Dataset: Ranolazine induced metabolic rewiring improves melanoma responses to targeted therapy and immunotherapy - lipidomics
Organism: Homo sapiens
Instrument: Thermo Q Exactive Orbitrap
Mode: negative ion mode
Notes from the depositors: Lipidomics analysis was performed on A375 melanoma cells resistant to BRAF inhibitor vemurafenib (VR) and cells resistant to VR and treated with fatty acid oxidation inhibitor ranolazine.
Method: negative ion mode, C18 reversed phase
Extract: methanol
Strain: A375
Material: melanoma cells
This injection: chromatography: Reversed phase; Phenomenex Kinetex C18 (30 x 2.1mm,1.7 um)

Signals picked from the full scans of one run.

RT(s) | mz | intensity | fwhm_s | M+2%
162 | 329.197 | 4.6e4 | 16 | -
162 | 191.107 | 3.6e4 | 9 | -
162 | 159.102 | 2.9e4 | 4 | -
163 | 313.079 | 1.6e5 | 4 | -
163 | 627.354 | 1.5e5 | 3 | -
163 | 357.280 | 9.4e4 | 3 | -
163 | 171.065 | 4.9e4 | 26 | -
163 | 481.389 | 4.3e4 | 15 | -
163 | 131.070 | 4.1e4 | 3 | -
163 | 170.118 | 3.2e4 | 5 | -
164 | 535.180 | 9.2e4 | 3 | -
164 | 425.401 | 6.4e4 | 12 | -
164 | 303.109 | 6.1e4 | 29 | -
164 | 377.307 | 6.0e4 | 2 | -
164 | 683.582 | 5.4e4 | 3 | -
164 | 369.155 | 5.2e4 | 9 | -
164 | 197.081 | 5.1e4 | 20 | -
164 | 187.133 | 4.9e4 | 40 | -
164 | 532.182 | 4.7e4 | 4 | -
164 | 325.202 | 4.6e4 | 5 | -
164 | 523.436 | 4.1e4 | 12 | -
164 | 145.049 | 3.7e4 | 16 | -
164 | 225.149 | 3.7e4 | 15 | -
164 | 373.150 | 3.5e4 | 14 | -
164 | 225.025 | 3.2e4 | 5 | -
164 | 153.055 | 3.1e4 | 5 | -
164 | 311.169 | 1.6e5 | 11 | -
164 | 156.980 | 1.5e5 | 29 | -
164 | 722.599 | 1.5e5 | 3 | -
164 | 307.264 | 1.5e5 | 5 | -
164 | 695.565 | 1.3e5 | 4 | -
164 | 418.288 | 1.0e5 | 4 | -
164 | 157.050 | 9.8e4 | 3 | -
164 | 297.047 | 9.5e4 | 5 | -
164 | 299.114 | 8.4e4 | 5 | -
164 | 400.307 | 8.4e4 | 5 | -
164 | 213.076 | 8.2e4 | 21 | -
164 | 477.249 | 8.2e4 | 12 | -
164 | 509.421 | 8.0e4 | 20 | -
164 | 283.119 | 7.4e4 | 38 | -
164 | 441.286 | 6.7e4 | 3 | -
164 | 397.369 | 6.5e4 | 18 | -
164 | 533.180 | 6.2e4 | 6 | -
164 | 293.179 | 5.6e4 | 5 | -
164 | 694.568 | 5.6e4 | 4 | -
164 | 217.039 | 5.6e4 | 11 | -
164 | 467.411 | 5.5e4 | 20 | -
164 | 1352.770 | 5.5e4 | 3 | -
164 | 587.342 | 5.5e4 | 4 | -
164 | 413.181 | 5.5e4 | 3 | -
164 | 355.213 | 5.4e4 | 22 | -
164 | 341.109 | 5.3e4 | 3 | -
164 | 397.187 | 5.2e4 | 7 | -
164 | 567.463 | 4.8e4 | 14 | -
164 | 266.151 | 4.7e4 | 2 | -
164 | 309.174 | 4.4e4 | 6 | -
164 | 537.453 | 3.9e4 | 9 | -
164 | 417.563 | 1.1e5 | 4 | -
164 | 437.400 | 8.8e4 | 4 | -
164 | 329.124 | 7.3e4 | 19 | -
164 | 493.427 | 7.1e4 | 4 | -
164 | 515.431 | 6.6e4 | 13 | -
164 | 497.422 | 6.0e4 | 12 | -
164 | 341.161 | 6.0e4 | 34 | -
164 | 257.176 | 5.8e4 | 27 | -
164 | 367.285 | 5.4e4 | 10 | -
164 | 391.198 | 4.9e4 | 28 | -
164 | 275.114 | 4.8e4 | 5 | -
164 | 409.368 | 4.5e4 | 5 | -
164 | 229.071 | 3.8e4 | 3 | -
164 | 145.086 | 3.7e4 | 11 | -
165 | 482.227 | 1.1e5 | 12 | -
165 | 417.088 | 8.5e4 | 4 | -
165 | 383.354 | 7.3e4 | 26 | -
165 | 395.244 | 6.4e4 | 5 | -
165 | 383.171 | 4.0e4 | 4 | -
165 | 369.337 | 3.8e4 | 4 | -
165 | 167.070 | 3.8e4 | 20 | -
165 | 339.181 | 3.5e4 | 3 | -
165 | 189.040 | 3.3e4 | 4 | -
165 | 457.245 | 1.4e5 | 8 | -
165 | 484.225 | 1.3e5 | 13 | -
165 | 313.129 | 7.2e4 | 9 | -
165 | 159.065 | 6.9e4 | 29 | -
165 | 901.545 | 4.9e4 | 5 | -
165 | 397.224 | 4.7e4 | 18 | -
165 | 531.281 | 4.4e4 | 9 | -
165 | 371.282 | 3.2e4 | 4 | -
166 | 443.243 | 1.3e5 | 5 | -
166 | 1010.585 | 1.1e5 | 2 | -
166 | 239.077 | 8.0e4 | 39 | -
166 | 529.447 | 4.7e4 | 11 | -
166 | 491.358 | 4.1e4 | 3 | -
166 | 455.265 | 3.9e4 | 7 | -
166 | 455.302 | 3.7e4 | 4 | -
166 | 214.152 | 3.5e4 | 4 | -
166 | 203.022 | 3.1e4 | 2 | -
166 | 671.417 | 8.1e4 | 2 | -
166 | 1137.690 | 6.0e4 | 2 | -
166 | 503.286 | 4.7e4 | 13 | -
166 | 197.118 | 4.2e4 | 38 | -
166 | 158.126 | 3.8e4 | 10 | -
167 | 209.949 | 7.5e4 | 3 | -
167 | 255.087 | 6.1e4 | 28 | -
167 | 455.192 | 4.8e4 | 5 | -
167 | 245.895 | 4.5e4 | 3 | -
167 | 243.899 | 1.4e5 | 5 | -
167 | 791.487 | 8.5e4 | 5 | -
167 | 333.280 | 5.1e4 | 5 | -
167 | 343.249 | 3.7e4 | 9 | -
167 | 568.199 | 3.7e4 | 4 | -
167 | 411.313 | 3.4e4 | 4 | -
168 | 965.516 | 9.4e4 | 3 | -
168 | 805.488 | 7.1e4 | 3 | -
168 | 561.487 | 6.1e4 | 3 | -
168 | 515.286 | 4.7e4 | 10 | -
168 | 503.250 | 4.5e4 | 9 | -
168 | 381.242 | 1.1e5 | 4 | -
168 | 447.271 | 1.1e5 | 3 | -
168 | 459.224 | 8.3e4 | 15 | -
168 | 706.900 | 7.5e4 | 3 | -
168 | 551.468 | 7.5e4 | 12 | -
168 | 757.916 | 6.6e4 | 2 | -
168 | 303.145 | 5.5e4 | 23 | -
168 | 806.556 | 5.5e4 | 2 | -
168 | 671.522 | 5.2e4 | 2 | -
168 | 579.499 | 4.3e4 | 10 | -
168 | 200.130 | 3.9e4 | 2 | -
168 | 256.200 | 3.2e4 | 3 | -
169 | 607.422 | 1.0e5 | 2 | -
169 | 441.251 | 9.1e4 | 7 | -
169 | 1355.288 | 8.2e4 | 2 | -
169 | 455.230 | 7.0e4 | 16 | -
169 | 495.406 | 4.8e4 | 4 | -
169 | 591.403 | 4.4e4 | 2 | -
169 | 841.502 | 4.3e4 | 3 | -
169 | 491.286 | 4.2e4 | 5 | -
169 | 609.546 | 4.1e4 | 7 | -
169 | 211.097 | 4.1e4 | 14 | -
169 | 433.256 | 4.0e4 | 3 | -
169 | 261.098 | 3.6e4 | 8 | -
169 | 565.484 | 3.5e4 | 3 | -
169 | 395.317 | 3.5e4 | 5 | -
169 | 493.264 | 3.3e4 | 5 | -
169 | 1253.747 | 9.8e4 | 3 | -
169 | 595.531 | 7.0e4 | 15 | -
169 | 529.390 | 6.0e4 | 3 | -
169 | 259.082 | 5.8e4 | 21 | -
169 | 581.479 | 5.1e4 | 5 | -
169 | 399.275 | 5.1e4 | 34 | -
169 | 195.138 | 5.0e4 | 15 | -
169 | 287.187 | 4.6e4 | 21 | -
169 | 253.145 | 4.2e4 | 3 | -
169 | 373.150 | 4.1e4 | 5 | -
169 | 595.494 | 3.9e4 | 7 | -
169 | 333.192 | 3.8e4 | 12 | -
169 | 383.207 | 3.5e4 | 3 | -
169 | 313.275 | 3.1e4 | 3 | -
170 | 867.516 | 1.3e5 | 5 | -
170 | 817.504 | 9.7e4 | 4 | -
170 | 1254.249 | 5.6e4 | 2 | -
170 | 139.006 | 5.6e4 | 23 | -
170 | 173.081 | 5.0e4 | 26 | -
170 | 843.516 | 4.5e4 | 5 | -
170 | 313.202 | 4.4e4 | 14 | -
170 | 197.154 | 4.1e4 | 8 | -
170 | 127.970 | 4.0e4 | 2 | -
170 | 466.192 | 3.5e4 | 4 | -
170 | 441.286 | 3.1e4 | 4 | -
170 | 1380.802 | 9.4e4 | 3 | -
170 | 780.542 | 6.8e4 | 11 | -
170 | 418.213 | 6.2e4 | 9 | -
170 | 667.589 | 5.8e4 | 2 | -
170 | 417.559 | 5.3e4 | 2 | -
170 | 416.427 | 4.9e4 | 3 | -
170 | 443.264 | 4.4e4 | 10 | -
170 | 345.192 | 4.2e4 | 6 | -
170 | 531.316 | 3.9e4 | 7 | -
170 | 139.075 | 3.8e4 | 12 | -
170 | 479.411 | 3.4e4 | 5 | -
171 | 483.260 | 1.1e5 | 7 | -
171 | 855.503 | 1.1e5 | 6 | -
171 | 255.160 | 4.3e4 | 25 | -
171 | 427.306 | 4.0e4 | 11 | -
171 | 329.233 | 3.9e4 | 12 | -
171 | 297.171 | 3.3e4 | 6 | -
171 | 617.419 | 6.3e4 | 3 | -
171 | 819.505 | 5.8e4 | 2 | -
171 | 441.322 | 5.5e4 | 11 | -
171 | 417.082 | 5.5e4 | 6 | -
171 | 868.521 | 5.2e4 | 5 | -
171 | 329.197 | 4.2e4 | 8 | -
171 | 443.192 | 3.6e4 | 5 | -
171 | 455.374 | 3.4e4 | 5 | -
171 | 1381.805 | 8.0e4 | 3 | -
171 | 1154.718 | 7.6e4 | 7 | -
171 | 781.487 | 6.7e4 | 4 | -
171 | 439.416 | 4.7e4 | 18 | -
171 | 325.166 | 4.5e4 | 8 | -
171 | 257.212 | 4.4e4 | 23 | -
